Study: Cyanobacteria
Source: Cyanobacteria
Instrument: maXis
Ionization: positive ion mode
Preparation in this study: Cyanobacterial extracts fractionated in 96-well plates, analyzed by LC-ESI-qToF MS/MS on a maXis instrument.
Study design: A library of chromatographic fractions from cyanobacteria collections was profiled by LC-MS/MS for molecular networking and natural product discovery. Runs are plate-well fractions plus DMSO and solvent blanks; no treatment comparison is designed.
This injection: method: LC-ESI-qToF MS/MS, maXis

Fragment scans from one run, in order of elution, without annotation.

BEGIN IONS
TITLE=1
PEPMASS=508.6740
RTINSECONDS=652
90.9791 161
112.0474 175
141.0568 175
171.0674 178
184.1113 135
193.0541 165
200.1065 145
214.1247 168
304.9705 252
308.8770 121
369.8693 158
373.9791 168
413.2622 131
421.2186 101
431.2559 128
437.2433 121
441.2962 999
442.2956 175
443.3122 91
453.7790 195
455.2197 138
471.1322 118
472.1088 256
505.5355 252
506.3355 148
506.5080 121
506.5813 131
508.6794 128
END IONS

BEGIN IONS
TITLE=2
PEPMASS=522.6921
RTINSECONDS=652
134.0147 327
158.9658 336
182.8983 318
184.8950 363
189.0880 445
228.9545 409
252.8759 536
270.3170 999
271.3222 436
283.2664 336
285.1314 354
298.3408 427
320.8658 345
339.1409 318
341.1997 363
388.8463 663
414.2660 327
417.9433 363
421.2202 500
439.0301 400
439.1760 354
441.2981 409
442.3006 599
451.2209 463
455.2749 345
455.3118 381
456.3182 463
456.8330 381
457.2971 427
489.3054 327
504.3133 327
504.5099 363
520.3236 272
520.5825 663
520.8321 400
521.1825 390
END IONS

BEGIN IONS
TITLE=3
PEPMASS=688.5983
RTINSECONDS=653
121.0574 178
149.0459 174
159.9740 379
184.8886 194
187.0734 376
189.0915 205
226.9481 259
230.9309 178
233.0833 341
244.1305 201
249.1596 201
251.0914 999
262.1379 306
269.0996 314
271.0791 283
320.8655 186
325.1835 221
386.2256 197
402.9439 209
431.9173 197
448.2671 174
516.3251 232
517.3261 236
518.3828 217
523.2598 190
576.3534 279
577.3643 182
618.3698 213
628.4457 197
629.4597 263
631.4254 178
684.4250 205
684.4630 197
685.4410 333
685.5336 209
686.4664 689
END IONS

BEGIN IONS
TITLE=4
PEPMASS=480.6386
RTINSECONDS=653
128.1511 88
132.9871 72
158.8962 105
159.0994 82
167.0341 84
226.9568 86
238.1323 101
242.2791 95
270.3105 72
284.2620 76
322.0944 86
337.1432 74
343.2243 86
401.9541 113
407.0932 72
413.2649 113
420.1511 86
439.3138 105
441.1131 90
441.2950 999
442.3055 382
443.3015 74
445.3987 92
446.3776 72
464.3888 78
478.2965 72
478.7817 74
END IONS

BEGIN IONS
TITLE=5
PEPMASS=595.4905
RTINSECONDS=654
125.1015 494
158.9614 440
163.1328 634
179.0625 483
207.0695 504
214.1510 472
224.2014 462
226.9573 752
252.8687 784
254.2801 430
257.1438 472
262.1068 483
262.1358 580
281.1406 569
291.2318 430
308.1187 504
321.8694 601
338.3463 494
341.3615 462
390.2719 462
411.2762 698
419.9635 472
431.1155 504
441.2911 762
456.8302 762
479.8315 526
503.2996 526
506.5725 430
509.2768 612
510.2829 504
523.2873 569
525.2829 999
546.7445 612
562.8714 430
566.7680 430
592.3908 634
END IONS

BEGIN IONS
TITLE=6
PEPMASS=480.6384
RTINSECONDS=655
149.0267 69
189.0883 77
197.9762 67
203.9418 71
216.9323 69
226.8402 95
240.2890 62
241.0514 71
242.2846 88
253.8808 65
256.2993 69
315.1545 53
396.1276 64
407.2096 71
411.1823 69
419.3078 74
436.9237 83
441.2391 71
441.2992 999
442.2998 394
447.2826 76
477.4085 69
477.4549 50
478.3138 50
479.1003 79
END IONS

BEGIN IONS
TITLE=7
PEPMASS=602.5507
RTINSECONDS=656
133.0654 89
158.9638 136
161.0598 382
162.0578 136
163.0757 141
179.0699 295
189.0548 164
197.0892 97
207.0663 560
225.0778 999
226.0846 164
226.9477 97
249.1168 96
265.9629 91
281.1552 89
299.1531 108
321.1300 219
378.1953 117
381.1511 155
401.9408 102
411.2701 107
433.2577 767
434.2615 219
459.2852 147
469.9388 89
488.2917 125
493.2812 199
494.2837 107
524.4053 91
545.3775 440
546.3875 118
553.1536 100
598.8947 89
599.3199 117
600.3575 97
600.4271 253
END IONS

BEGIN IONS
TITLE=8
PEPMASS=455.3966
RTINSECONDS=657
123.9429 655
142.9353 688
154.0878 672
159.9821 852
175.0177 999
184.9012 606
226.9636 622
240.2371 590
253.8814 590
254.8874 606
259.0819 868
286.1111 704
287.0846 606
306.8985 754
315.1597 622
320.9074 639
321.0393 639
321.0964 672
329.1671 672
330.1805 655
357.3539 868
385.1720 721
385.2277 836
389.0164 573
412.3071 639
413.2897 672
422.7424 672
450.8972 639
453.2003 393
453.2541 573
453.2975 770
453.3427 819
END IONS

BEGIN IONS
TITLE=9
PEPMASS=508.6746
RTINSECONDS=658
135.0052 219
139.8641 225
158.9695 208
166.0999 278
172.1158 283
184.0985 235
201.9297 246
232.1246 235
244.8450 203
257.1383 246
271.0087 246
284.3172 208
288.9385 246
304.9809 214
312.1460 267
315.1872 257
320.8825 305
363.0449 219
375.2013 337
395.8196 230
397.2342 235
436.2470 214
437.2076 240
437.2502 246
440.3084 240
441.2996 999
442.3044 433
453.7919 470
464.5148 219
471.1075 283
474.3279 278
505.3436 353
506.3422 246
506.4265 225
END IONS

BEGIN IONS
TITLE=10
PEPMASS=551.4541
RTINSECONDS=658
130.1574 655
142.0683 721
171.0594 721
184.8931 590
226.9576 786
239.1373 688
259.8447 754
265.9649 754
270.3278 688
283.0800 705
293.1716 688
294.9391 623
301.2119 672
322.1705 705
393.2862 590
400.8951 655
407.2065 623
447.9023 639
457.3168 819
465.2479 590
466.2490 672
469.2312 721
470.1713 721
477.7608 705
481.2159 901
481.2544 705
484.2718 623
492.4947 623
504.3554 705
536.4157 999
548.3388 688
548.8701 655
549.2431 721
549.4177 918
551.4604 918
END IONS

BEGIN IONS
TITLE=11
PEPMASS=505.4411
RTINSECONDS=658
184.8899 548
216.9211 277
254.1414 322
270.3245 232
289.6966 374
319.7500 277
320.8611 651
335.2691 303
371.1561 219
373.7035 354
389.8612 245
393.8822 264
399.2672 387
411.2841 303
414.7901 251
436.1389 264
437.2311 999
438.2483 251
439.2694 335
441.3001 245
451.2437 284
456.8276 277
457.6658 245
458.5175 232
459.1270 329
459.2318 374
463.2805 226
470.2749 271
502.4179 284
503.2165 232
503.3672 354
503.4755 348
505.4374 277
END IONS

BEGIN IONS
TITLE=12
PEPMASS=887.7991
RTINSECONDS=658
158.9639 103
191.0694 76
226.9528 261
227.9599 69
257.1826 71
267.0629 74
293.1784 77
295.9411 71
315.1731 79
329.1755 74
354.9094 74
362.9198 120
366.8156 89
371.2534 89
414.7820 77
430.9109 99
441.2988 74
454.4958 86
455.3136 999
456.3177 364
457.3247 77
458.6837 71
466.2146 126
469.3042 162
469.3294 83
482.7580 71
492.3048 71
505.9833 104
507.1208 74
556.8752 93
657.9006 77
688.3727 76
750.6503 72
853.5877 88
885.6736 72
885.7867 79
END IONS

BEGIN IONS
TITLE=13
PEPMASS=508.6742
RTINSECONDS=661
122.0668 314
155.0646 333
169.0773 276
200.0956 220
226.9577 214
256.2578 251
302.9265 226
304.9743 320
316.7959 276
364.2280 226
371.1606 635
394.8693 264
397.2135 314
407.2417 251
408.7932 232
417.2934 251
421.0004 327
439.1517 534
439.2393 232
441.2945 999
442.2924 327
443.3131 226
446.3740 226
453.7824 302
465.2911 239
469.3336 226
470.3429 377
471.1051 320
492.5334 283
505.2171 226
505.3647 245
505.4676 289
506.3314 239
END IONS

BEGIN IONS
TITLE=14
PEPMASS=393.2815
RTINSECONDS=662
107.1382 522
135.1208 686
158.9706 865
184.8983 626
204.0700 656
207.1314 835
210.9981 805
224.9385 731
226.9472 701
227.9447 999
291.1545 537
291.1851 597
311.1201 671
377.3354 522
382.1979 626
390.3691 626
391.3311 641
391.3744 671
END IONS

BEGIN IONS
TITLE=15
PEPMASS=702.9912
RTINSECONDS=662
122.0977 104
129.9893 73
158.9643 357
158.9919 80
184.8902 86
219.1067 84
226.9515 899
261.1387 82
271.0848 243
272.0872 71
273.1437 84
274.1437 117
294.9406 104
320.1498 170
333.9543 80
349.2007 77
362.9291 501
364.9308 71
423.9866 82
430.9148 999
431.9133 132
454.2494 73
498.8983 155
500.9127 82
528.3234 71
529.3234 75
566.8911 185
569.2769 77
577.2055 80
588.3301 80
620.4614 75
631.9234 75
633.4650 82
640.4200 106
700.4712 333
701.4072 187
END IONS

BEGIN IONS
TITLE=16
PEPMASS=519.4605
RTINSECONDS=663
108.9605 142
137.1314 114
181.0479 148
223.2112 142
235.1387 133
245.1160 124
283.9779 133
295.1403 136
314.9683 121
317.7358 118
337.8682 114
338.1865 148
362.8744 148
373.2190 158
381.0593 139
386.9431 118
395.1549 121
407.2424 294
421.3648 164
441.2960 223
441.6540 118
442.2940 207
455.3138 999
456.1517 133
482.2292 182
483.4096 118
485.2803 142
485.8013 189
486.2838 118
496.3351 130
503.3172 316
506.6504 186
508.3448 155
517.2012 210
517.3733 680
517.4459 312
END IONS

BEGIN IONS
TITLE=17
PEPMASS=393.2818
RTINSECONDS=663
158.9619 999
186.8817 378
199.9019 346
226.9487 307
244.8419 275
255.8827 283
265.9650 362
303.2563 354
356.9892 330
377.2893 378
390.3755 385
391.2019 385
391.2457 629
END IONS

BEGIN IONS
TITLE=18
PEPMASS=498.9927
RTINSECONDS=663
90.9794 67
109.0623 75
137.0591 64
158.9641 151
226.9519 639
227.9552 64
255.1067 59
258.2883 59
278.1403 78
290.3642 64
294.9373 72
320.8765 160
346.9773 59
362.9311 108
363.9364 59
375.0934 70
431.2865 81
434.9389 61
453.8088 105
455.3126 999
456.3179 366
456.8319 65
457.3266 59
458.3368 69
458.9608 64
463.7733 61
476.9565 64
479.2320 73
495.5667 110
496.2753 70
496.3332 97
496.5660 148
496.8273 69
497.2584 90
497.3142 96
497.3672 143
END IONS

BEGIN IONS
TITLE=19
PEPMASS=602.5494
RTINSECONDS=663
129.9924 492
158.9630 338
173.0790 484
216.1422 399
226.9490 538
227.9539 392
263.1299 338
265.9627 630
282.1467 415
291.1378 423
294.9424 346
299.1641 338
304.9843 376
321.1454 423
343.1849 369
362.9256 561
381.1487 423
399.2116 361
412.2814 353
430.9185 999
433.2480 338
434.2561 591
477.2912 423
488.2981 553
489.3035 407
490.3128 461
491.3053 430
493.2726 407
498.8809 353
521.5973 407
535.3333 346
545.4166 407
546.3796 399
563.6337 369
599.3902 468
600.4359 415
END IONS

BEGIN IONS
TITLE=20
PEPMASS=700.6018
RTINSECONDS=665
158.9637 784
205.0973 164
226.9502 999
227.9596 186
228.1347 434
229.1177 154
230.1549 173
256.1273 170
271.0812 257
274.1410 241
275.1513 257
294.9396 247
302.1385 453
311.2883 173
320.1468 822
321.1600 270
362.9267 469
363.9283 241
416.2014 202
417.2205 164
430.9145 703
455.2717 154
457.3757 164
474.3910 164
498.8973 292
528.3240 565
529.3345 202
566.8883 552
588.3517 279
589.3196 183
640.4543 459
641.4649 427
651.8707 173
697.4315 209
698.6675 209
699.0000 167
END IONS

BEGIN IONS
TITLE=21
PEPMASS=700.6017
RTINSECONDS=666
145.0650 131
150.0927 148
158.9647 450
186.8951 134
226.9487 999
227.9027 146
227.9614 158
228.1309 202
246.1488 258
256.1316 248
256.9686 141
274.1397 267
275.1490 139
292.1513 185
294.9593 139
302.1349 275
320.1477 851
321.1504 190
362.9275 255
401.9352 143
416.2057 355
417.1996 173
427.1267 131
430.9124 836
445.2517 265
490.0554 141
498.8997 457
528.3254 805
529.3282 170
530.3379 158
566.8878 168
588.3483 413
589.3544 170
640.4487 442
641.4669 209
697.4412 238
END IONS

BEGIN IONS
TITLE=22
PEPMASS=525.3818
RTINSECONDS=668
94.0630 79
108.0798 91
155.9611 96
158.9627 79
184.8867 124
226.9569 89
227.0840 65
252.8779 63
252.9697 89
255.1327 63
255.2916 96
257.1736 72
265.9688 68
270.3102 75
271.1502 84
275.1425 105
282.9467 68
289.2403 72
311.9433 72
320.8668 152
325.2314 68
379.6709 98
388.8578 89
393.2279 70
444.3143 65
448.2572 77
455.2692 66
455.3137 372
456.3214 72
459.1366 66
518.3181 65
522.1348 87
522.2921 72
522.5981 999
523.2745 66
523.6021 547
END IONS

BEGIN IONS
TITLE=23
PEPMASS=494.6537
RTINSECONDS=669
109.0710 91
153.0501 77
158.9632 77
166.0851 100
175.1367 79
181.0528 82
199.0593 72
222.9793 84
226.9510 553
233.0752 86
242.2871 84
255.1424 112
266.2936 105
271.3109 79
294.9314 70
320.7480 74
360.9411 70
362.9321 217
374.2279 86
382.1838 88
383.2270 105
405.7194 84
451.3043 72
455.1233 72
455.3105 999
456.1190 79
456.3147 362
458.0035 72
458.3102 84
463.3205 122
473.5484 70
474.2025 77
491.2958 72
491.4723 70
491.8309 156
492.2993 121
END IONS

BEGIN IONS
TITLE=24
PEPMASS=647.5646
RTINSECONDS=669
158.9657 235
175.9566 235
191.0920 235
219.1135 230
226.9498 459
239.1473 264
242.9315 258
252.8813 253
253.8790 304
283.1946 293
284.9050 247
293.0634 287
318.2158 333
319.9289 264
320.8657 224
329.2169 218
336.9226 270
345.0278 235
362.9167 276
385.1732 321
405.1885 247
423.1981 947
431.9161 310
480.2052 218
517.3223 230
535.3215 999
536.3268 396
550.3318 247
566.8919 287
634.3241 333
640.2161 258
643.5029 235
644.4421 230
644.9069 230
645.4774 224
645.4954 339
END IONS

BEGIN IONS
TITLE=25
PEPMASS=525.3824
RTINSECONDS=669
122.0960 86
129.9876 68
158.9650 66
182.8888 66
184.9938 68
186.8931 103
221.1120 64
226.9569 83
229.1458 86
252.8675 147
253.0490 75
254.2564 86
254.2945 114
265.2944 85
271.3142 74
292.2363 74
308.8896 79
320.8659 83
364.1805 68
386.7720 94
388.8546 96
403.1704 97
420.8316 75
455.3166 149
456.3112 153
472.3628 72
480.4146 79
490.8196 105
491.3091 88
511.4466 66
522.3105 81
522.5980 999
523.2823 92
523.3453 129
523.3803 83
523.6008 499
END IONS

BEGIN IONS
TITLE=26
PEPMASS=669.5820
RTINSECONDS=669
158.9599 277
183.0665 201
226.9517 999
228.9591 239
242.9160 225
258.1643 249
258.9674 177
265.1097 182
265.9644 234
283.2612 669
300.9573 263
301.1645 206
306.8994 210
311.2956 468
333.9525 229
344.8504 182
362.9268 411
363.9280 210
367.1559 234
383.3322 182
419.3344 253
430.9067 282
431.9105 201
470.9238 201
498.9004 287
533.9454 186
557.3150 182
585.3583 186
602.4624 220
612.5885 225
636.5310 268
662.2069 320
666.5253 215
666.5905 330
667.3968 593
667.9769 253
END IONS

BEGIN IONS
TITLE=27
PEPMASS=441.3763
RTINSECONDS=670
108.0798 43
130.1554 41
315.1603 40
337.3680 40
405.3103 52
438.5034 999
439.1890 45
439.2442 49
439.2774 55
439.3396 51
439.5062 940
END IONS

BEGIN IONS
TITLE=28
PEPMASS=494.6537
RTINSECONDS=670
154.9885 236
158.9627 628
164.9355 215
181.0553 328
223.0362 220
226.2512 220
226.9494 999
240.2622 311
242.2845 655
245.0977 252
257.0718 269
261.1299 204
270.3173 473
271.3336 279
273.1360 252
298.9617 252
318.7801 220
333.1744 220
343.1819 204
348.0463 215
362.9203 601
363.9295 258
383.2204 236
427.3171 204
438.2323 204
453.2991 279
455.1671 285
455.3158 553
456.3162 805
457.3177 242
457.3480 441
463.2736 242
463.7827 247
475.3683 231
491.2975 204
492.5529 322
END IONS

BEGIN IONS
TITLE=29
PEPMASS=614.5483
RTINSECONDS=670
122.0915 185
135.0032 160
226.9621 189
270.9798 185
304.1550 189
329.1660 176
341.0289 160
343.2262 218
352.2065 243
371.1621 231
379.2134 189
390.1912 441
391.1944 147
392.1946 168
428.2307 302
429.2443 185
446.2582 193
451.2151 168
451.8155 172
467.3333 176
477.8618 155
481.2736 218
487.1232 172
502.3116 999
503.3191 365
504.3251 294
510.3891 185
512.2429 298
567.7948 176
578.3550 168
578.4029 235
596.2153 189
596.4826 155
609.4351 206
610.3491 185
612.4216 344
END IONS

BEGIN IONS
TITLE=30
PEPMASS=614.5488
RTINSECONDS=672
123.0785 184
158.9648 170
171.0059 160
217.1032 150
242.9251 194
243.9372 164
282.2810 150
304.9710 167
316.1190 262
320.8796 208
341.0179 157
362.9335 184
372.1757 170
376.1971 160
379.9167 423
390.1867 767
391.1883 198
417.2829 160
427.0663 170
428.2454 303
445.8800 170
447.8925 188
467.6775 167
488.8990 184
502.3152 999
503.3200 249
532.8558 191
537.0714 222
574.9625 160
576.9921 194
584.3809 201
597.3431 191
611.4176 184
611.5814 222
611.9332 177
612.4086 191
END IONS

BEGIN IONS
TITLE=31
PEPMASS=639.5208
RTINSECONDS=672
97.0643 302
115.0739 289
175.1366 355
184.9746 302
201.0828 315
208.1183 322
226.9489 375
242.9282 342
243.1236 342
243.9434 322
253.0746 309
257.0878 302
259.1241 368
261.1395 315
265.9557 427
266.1862 283
266.9659 289
282.7358 283
283.2669 999
312.2943 388
324.9773 283
357.2080 302
362.9345 493
383.2110 342
404.9208 283
433.7703 355
483.5418 269
498.8927 302
523.2447 269
554.8638 276
567.3397 322
569.3785 276
570.3355 375
608.3746 355
637.3412 276
639.5246 361
END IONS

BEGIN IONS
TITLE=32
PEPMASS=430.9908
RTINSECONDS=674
90.9798 54
121.0212 64
127.1450 55
129.9887 51
137.0970 50
141.1588 62
150.0935 46
158.9630 247
163.1443 46
180.9192 59
199.1719 48
226.9531 999
227.9579 50
228.9573 77
242.9380 53
259.0798 62
270.8788 59
274.9186 54
311.2949 53
320.8613 88
353.3457 55
361.9478 53
362.9270 89
391.1165 57
397.3707 48
397.6801 50
415.2477 50
418.2151 54
427.1577 48
427.2276 54
427.2780 70
428.2291 57
428.2852 46
429.1587 54
429.2132 93
429.3202 190
END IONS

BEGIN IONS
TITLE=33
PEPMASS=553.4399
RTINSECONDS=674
122.0964 42
441.2151 126
442.2158 55
464.5155 44
497.2798 999
497.3439 56
498.2835 399
499.2814 56
540.3192 42
550.6276 85
551.3544 270
551.6271 94
551.8262 111
END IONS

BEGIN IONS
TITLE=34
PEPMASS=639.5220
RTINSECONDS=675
108.0811 223
158.9674 325
165.0177 259
226.9483 623
227.9579 294
248.1230 243
261.1079 203
265.9596 284
278.1845 223
283.2613 659
283.3256 294
284.2635 999
287.1667 238
300.9627 264
302.9735 294
331.2168 223
336.9376 218
353.3607 213
360.1934 208
375.1856 203
401.9478 238
436.8433 208
437.8587 203
447.9000 213
473.8565 218
501.2833 218
503.9063 223
521.5994 228
524.8492 284
555.3900 279
569.3124 416
570.3297 228
606.8946 238
631.9666 208
636.6071 223
637.5211 426
END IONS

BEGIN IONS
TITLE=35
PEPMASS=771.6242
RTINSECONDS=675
115.0400 142
158.9652 728
190.0868 156
190.9794 121
208.1474 142
209.1275 147
226.9503 999
228.9594 130
241.1673 124
252.8847 147
265.9578 206
266.1511 209
291.9680 124
340.9084 142
341.1252 144
362.9260 949
363.9417 136
387.2501 127
391.2779 156
430.9145 368
431.9147 168
434.3060 162
456.6679 130
464.8943 136
498.9024 471
499.9121 127
513.2442 127
566.8828 253
569.8937 127
634.8681 130
634.8859 133
702.8704 203
705.9281 124
767.4668 124
769.0331 130
769.4426 156
END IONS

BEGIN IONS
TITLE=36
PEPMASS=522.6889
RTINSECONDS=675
179.9970 338
184.8885 999
213.0679 355
232.9115 330
232.9783 330
252.8773 372
270.3271 437
295.1180 404
320.8614 256
330.8457 314
333.1243 347
393.2720 355
398.4225 388
413.2169 289
426.6602 429
439.1564 239
453.2343 396
455.3163 932
456.1408 347
456.3187 644
456.8480 305
479.4300 297
480.9779 363
502.9732 297
519.4493 239
520.2778 380
520.3381 380
520.5535 693
END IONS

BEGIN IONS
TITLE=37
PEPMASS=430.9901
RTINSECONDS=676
90.9768 69
144.0988 55
149.0229 52
150.1248 45
158.9642 183
167.0376 46
184.8824 54
197.1267 43
226.9518 999
227.0449 43
227.9548 79
228.9540 46
230.0078 57
253.1436 54
263.1271 64
296.9146 48
298.1398 53
311.2936 57
347.2596 47
353.2326 53
354.1719 44
362.9621 54
389.2093 53
393.2868 54
397.2388 59
401.2583 55
415.2570 97
416.2636 52
428.2160 53
428.2834 106
428.3829 57
428.8567 63
429.1658 70
429.2097 43
429.3156 206
429.3778 116
END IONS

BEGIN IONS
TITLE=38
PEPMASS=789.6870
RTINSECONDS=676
117.0546 312
130.1599 264
153.0573 254
158.9683 354
200.9557 264
205.0865 243
207.1061 296
226.9549 650
233.0728 375
235.0979 402
257.1010 280
262.0791 248
265.9659 333
279.0875 999
280.1020 270
285.1599 248
294.9411 307
297.0973 370
418.2751 254
456.3139 286
505.2670 322
594.4236 275
617.3988 291
618.4093 270
621.3564 270
651.8716 301
652.8688 264
671.4548 270
675.4601 470
729.5270 623
731.5333 301
752.0424 254
786.5214 375
786.5755 375
787.5643 296
787.5835 476
END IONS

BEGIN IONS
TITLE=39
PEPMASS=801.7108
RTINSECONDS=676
158.9661 357
184.8934 155
200.9473 306
226.9514 999
255.9340 187
256.9569 159
265.9556 202
294.9414 187
309.2740 151
310.8822 155
362.9245 516
369.3127 169
418.8531 141
430.9110 552
432.9085 162
469.3287 249
488.8768 155
498.8913 241
499.8975 288
504.2311 141
545.3199 166
566.8811 386
602.3672 159
605.9288 195
610.0884 155
634.8746 159
668.1281 162
670.4449 148
702.8369 169
789.2029 180
798.6535 159
799.4911 573
799.5485 335
799.5966 195
799.7038 274
801.7007 151
END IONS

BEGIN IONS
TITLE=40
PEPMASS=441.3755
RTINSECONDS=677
107.9664 44
127.1468 50
171.0170 44
214.2511 57
218.1070 43
271.0877 48
271.3236 44
317.2505 48
351.1601 47
371.0546 48
371.1625 60
378.0516 43
390.3013 49
399.2201 41
437.2285 53
438.2380 182
438.5027 999
439.2411 73
439.5054 937
END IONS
